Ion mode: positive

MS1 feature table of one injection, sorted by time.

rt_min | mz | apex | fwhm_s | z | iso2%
10.69 | 110.022 | 3.3e1 | 21 | - | -
10.69 | 115.969 | 1.8e1 | 4 | - | -
10.70 | 113.968 | 5.1e1 | 33 | - | -
10.71 | 113.021 | 1.0e1 | 6 | - | -
10.72 | 184.991 | 2.4e1 | 4 | - | -
10.73 | 468.311 | 1.2e1 | 5 | - | -
10.74 | 158.966 | 4.4e1 | 10 | - | -
10.74 | 367.647 | 1.9e1 | 8 | - | -
10.75 | 1046.555 | 1.3e1 | 4 | - | -
10.77 | 158.968 | 5.0e1 | 5 | - | -
10.77 | 731.293 | 4.1e1 | 6 | - | -
10.77 | 295.243 | 1.0e1 | 7 | - | -
10.77 | 201.010 | 1.9e1 | 9 | - | -
10.77 | 111.984 | 1.6e1 | 5 | - | -
10.77 | 113.015 | 1.2e1 | 5 | - | -
10.78 | 354.278 | 4.6e1 | 8 | - | -
10.78 | 695.422 | 3.6e1 | 3 | - | -
10.79 | 348.143 | 1.2e1 | 4 | - | -
10.80 | 577.286 | 4.5e1 | 7 | - | -
10.81 | 143.964 | 2.2e1 | 5 | - | -
10.82 | 130.970 | 1.8e1 | 8 | - | -
10.82 | 112.520 | 1.4e1 | 13 | - | -
10.83 | 477.298 | 3.7e1 | 4 | - | -
10.84 | 139.992 | 2.8e1 | 12 | - | -
10.84 | 130.013 | 9.1e0 | 5 | - | -
10.87 | 158.008 | 1.6e1 | 3 | - | -
10.87 | 331.138 | 1.5e1 | 4 | - | -
10.88 | 492.279 | 1.7e1 | 6 | - | -
10.90 | 158.965 | 4.4e1 | 9 | - | -
10.90 | 111.523 | 2.2e1 | 24 | - | -
10.91 | 201.014 | 1.8e1 | 3 | - | -
10.91 | 330.134 | 1.1e1 | 4 | - | -
10.92 | 184.992 | 1.9e1 | 5 | - | -
10.92 | 696.419 | 1.0e1 | 4 | - | -
10.95 | 130.974 | 2.2e1 | 3 | - | -
10.95 | 241.890 | 1.1e1 | 5 | - | -
10.96 | 158.004 | 1.2e1 | 3 | - | -
10.97 | 278.230 | 4.8e1 | 3 | - | -
10.97 | 112.522 | 1.2e1 | 2 | - | -
10.98 | 488.262 | 2.2e1 | 8 | - | -
10.98 | 559.188 | 2.2e1 | 5 | - | -
10.98 | 520.281 | 3.2e1 | 4 | - | -
10.98 | 558.174 | 2.6e1 | 4 | - | -
10.99 | 527.239 | 3.7e1 | 5 | 1 | -
11.01 | 113.969 | 3.8e1 | 3 | - | -
11.01 | 139.992 | 2.5e1 | 3 | - | -
11.01 | 143.962 | 1.9e1 | 4 | - | -
11.01 | 101.077 | 1.2e1 | 4 | - | -
11.03 | 100.511 | 3.3e1 | 32 | - | -
11.03 | 201.010 | 1.3e1 | 7 | - | -
11.04 | 487.253 | 5.9e1 | 9 | - | -
11.04 | 278.225 | 3.8e1 | 5 | - | -
11.04 | 506.273 | 2.3e1 | 3 | - | -
11.06 | 469.245 | 2.4e1 | 13 | - | -
11.07 | 143.968 | 1.7e1 | 4 | - | -
11.07 | 507.275 | 1.0e1 | 2 | - | -
11.08 | 480.316 | 2.5e1 | 5 | - | -
11.08 | 494.335 | 1.8e1 | 9 | - | -
11.09 | 334.257 | 5.4e1 | 3 | - | -
11.09 | 113.967 | 3.2e1 | 3 | - | -
11.09 | 559.181 | 1.5e1 | 6 | - | -
11.10 | 633.211 | 4.5e1 | 11 | - | -
11.10 | 128.955 | 2.5e1 | 11 | - | -
11.11 | 561.265 | 4.0e1 | 4 | - | -
11.11 | 637.201 | 2.8e1 | 4 | - | -
11.11 | 636.208 | 1.8e1 | 6 | - | -
11.11 | 112.521 | 1.4e1 | 5 | - | -
11.11 | 619.268 | 1.3e1 | 4 | - | -
11.12 | 278.230 | 3.5e1 | 5 | - | -
11.12 | 110.021 | 2.5e1 | 15 | - | -
11.12 | 632.207 | 2.4e1 | 4 | - | -
11.12 | 351.157 | 1.2e1 | 5 | - | -
11.13 | 201.015 | 1.3e1 | 4 | - | -
11.14 | 156.983 | 1.0e1 | 4 | - | -
11.15 | 561.279 | 4.5e1 | 5 | - | -
11.15 | 635.203 | 4.4e1 | 10 | - | -
11.15 | 143.966 | 2.3e1 | 5 | - | -
11.15 | 634.203 | 1.9e1 | 7 | - | -
11.15 | 535.220 | 1.3e1 | 4 | - | -
11.15 | 582.302 | 1.1e1 | 3 | - | -
11.17 | 288.628 | 1.2e1 | 6 | - | -
11.17 | 112.518 | 1.1e1 | 4 | - | -
11.17 | 638.214 | 9.1e0 | 10 | - | -
11.19 | 261.223 | 1.4e1 | 4 | - | -
11.19 | 571.236 | 1.0e1 | 4 | - | -
11.20 | 542.326 | 2.0e1 | 4 | - | -
11.21 | 139.992 | 2.7e1 | 7 | - | -
11.22 | 580.288 | 5.6e1 | 5 | - | -
11.22 | 338.281 | 1.0e1 | 6 | - | -
11.24 | 537.313 | 5.2e1 | 4 | - | -
11.24 | 596.311 | 2.2e1 | 8 | - | -
11.26 | 546.368 | 5.0e1 | 3 | - | -
11.26 | 497.317 | 4.1e1 | 8 | - | -
11.27 | 558.170 | 3.4e1 | 7 | - | -
11.27 | 559.179 | 3.0e1 | 5 | - | -
11.27 | 111.523 | 2.2e1 | 14 | - | -
11.27 | 1010.521 | 1.5e1 | 3 | - | -
11.28 | 337.280 | 5.6e1 | 17 | - | -
11.28 | 524.296 | 1.8e1 | 3 | - | -
11.28 | 291.204 | 1.3e1 | 4 | - | -
11.29 | 560.388 | 3.8e1 | 6 | - | -
11.29 | 528.248 | 1.5e1 | 5 | - | -
11.29 | 568.229 | 1.3e1 | 6 | - | -
11.30 | 701.387 | 2.4e1 | 8 | - | -
11.30 | 1012.504 | 1.3e1 | 4 | - | -
11.30 | 309.225 | 1.2e1 | 3 | - | -
11.30 | 1065.451 | 9.5e0 | 9 | - | -
11.31 | 471.256 | 2.9e1 | 5 | - | -
11.31 | 143.965 | 1.9e1 | 4 | - | -
11.31 | 102.096 | 1.2e1 | 8 | - | -
11.31 | 140.998 | 1.3e1 | 12 | - | -
11.32 | 982.544 | 3.6e1 | 7 | - | -
11.32 | 561.182 | 3.1e1 | 4 | - | -
11.32 | 482.328 | 2.3e1 | 3 | - | -
11.32 | 229.052 | 1.9e1 | 4 | - | -
11.32 | 300.981 | 1.4e1 | 4 | - | -
11.33 | 100.509 | 2.4e1 | 6 | - | -
11.33 | 473.179 | 1.1e1 | 4 | - | -
11.34 | 460.295 | 3.3e1 | 7 | - | -
11.35 | 115.970 | 2.5e1 | 5 | - | -
11.35 | 560.194 | 2.4e1 | 8 | - | -
11.35 | 128.953 | 1.8e1 | 5 | - | -
11.35 | 1012.527 | 9.1e0 | 4 | - | -
11.36 | 508.290 | 2.7e1 | 2 | - | -
11.36 | 275.204 | 2.2e1 | 9 | - | -
11.36 | 410.201 | 1.8e1 | 6 | - | -
11.36 | 567.197 | 9.1e0 | 5 | - | -
11.37 | 489.266 | 5.4e1 | 7 | - | -
11.37 | 460.283 | 3.2e1 | 8 | - | -
11.37 | 158.967 | 3.0e1 | 4 | - | -
11.37 | 636.198 | 2.3e1 | 4 | - | -
11.37 | 601.271 | 1.8e1 | 8 | - | -
11.37 | 528.265 | 1.4e1 | 4 | - | -
11.37 | 112.520 | 1.0e1 | 6 | - | -
11.38 | 101.074 | 1.5e1 | 7 | - | -
11.39 | 500.290 | 1.4e1 | 4 | - | -
11.40 | 488.256 | 5.3e1 | 9 | - | -
11.40 | 412.219 | 4.2e1 | 7 | - | -
11.40 | 542.327 | 3.2e1 | 4 | - | -
11.40 | 574.263 | 1.2e1 | 3 | - | -
11.40 | 501.290 | 1.1e1 | 4 | - | -
11.41 | 489.262 | 4.6e1 | 5 | - | -
11.41 | 115.967 | 2.3e1 | 4 | - | -
11.41 | 1024.596 | 1.9e1 | 4 | - | -
11.42 | 596.312 | 3.0e1 | 2 | - | -
11.42 | 287.631 | 2.8e1 | 3 | - | -
11.42 | 229.050 | 1.5e1 | 5 | - | -
11.43 | 110.022 | 2.9e1 | 15 | - | -
11.43 | 186.962 | 2.0e1 | 5 | - | -
11.43 | 546.796 | 1.2e1 | 3 | - | -
11.44 | 635.200 | 4.8e1 | 4 | - | -
11.44 | 634.219 | 1.8e1 | 5 | - | -
11.44 | 1056.582 | 1.0e1 | 6 | - | -
11.44 | 992.647 | 9.1e0 | 3 | - | -
11.45 | 533.360 | 2.4e1 | 3 | - | -
11.45 | 617.238 | 1.5e1 | 4 | - | -
11.45 | 287.138 | 1.5e1 | 7 | - | -
11.46 | 620.283 | 1.3e1 | 3 | - | -
11.47 | 619.254 | 3.0e1 | 6 | - | -
11.47 | 596.321 | 2.1e1 | 3 | - | -
11.47 | 355.292 | 1.5e1 | 3 | - | -
11.47 | 111.983 | 9.9e0 | 6 | - | -
11.48 | 497.311 | 4.2e1 | 4 | - | -
11.48 | 143.969 | 2.2e1 | 11 | - | -
11.48 | 269.175 | 1.1e1 | 6 | - | -
11.48 | 263.236 | 9.9e0 | 6 | - | -
11.48 | 158.967 | 3.8e1 | 7 | - | -
11.48 | 581.300 | 2.5e1 | 3 | - | -
11.49 | 597.317 | 6.0e1 | 5 | - | -
11.49 | 538.308 | 4.9e1 | 13 | - | -
11.49 | 470.241 | 3.6e1 | 4 | - | -
11.49 | 505.255 | 3.2e1 | 6 | - | -
11.49 | 498.323 | 1.8e1 | 6 | - | -
11.49 | 128.952 | 1.3e1 | 4 | - | -
11.49 | 102.091 | 1.2e1 | 5 | - | -
11.49 | 142.991 | 9.8e0 | 5 | - | -
11.50 | 560.386 | 6.1e1 | 11 | 1 | -
11.51 | 336.270 | 5.4e1 | 17 | - | -
11.51 | 563.192 | 1.5e1 | 9 | - | -
11.51 | 601.244 | 1.1e1 | 3 | - | -
11.52 | 598.314 | 2.3e1 | 5 | - | -
11.52 | 515.330 | 1.9e1 | 5 | - | -
11.52 | 243.220 | 1.5e1 | 4 | - | -
11.52 | 140.998 | 1.1e1 | 7 | - | -
11.52 | 240.103 | 1.0e1 | 4 | - | -
11.52 | 993.599 | 9.1e0 | 3 | - | -
11.53 | 139.994 | 2.9e1 | 6 | - | -
11.53 | 577.235 | 1.1e1 | 5 | - | -
11.54 | 143.962 | 2.0e1 | 7 | - | -
11.54 | 130.970 | 1.0e1 | 4 | - | -
11.55 | 460.293 | 1.8e1 | 4 | - | -
11.55 | 533.360 | 1.7e1 | 6 | - | -
11.56 | 505.263 | 3.5e1 | 4 | - | -
11.56 | 111.526 | 1.8e1 | 5 | - | -
11.56 | 112.519 | 1.4e1 | 7 | - | -
11.59 | 558.181 | 1.7e1 | 5 | - | -
11.59 | 102.096 | 1.4e1 | 6 | - | -
11.59 | 287.626 | 1.1e1 | 5 | - | -
11.59 | 275.207 | 1.0e1 | 6 | - | -
11.59 | 113.020 | 1.4e1 | 9 | - | -
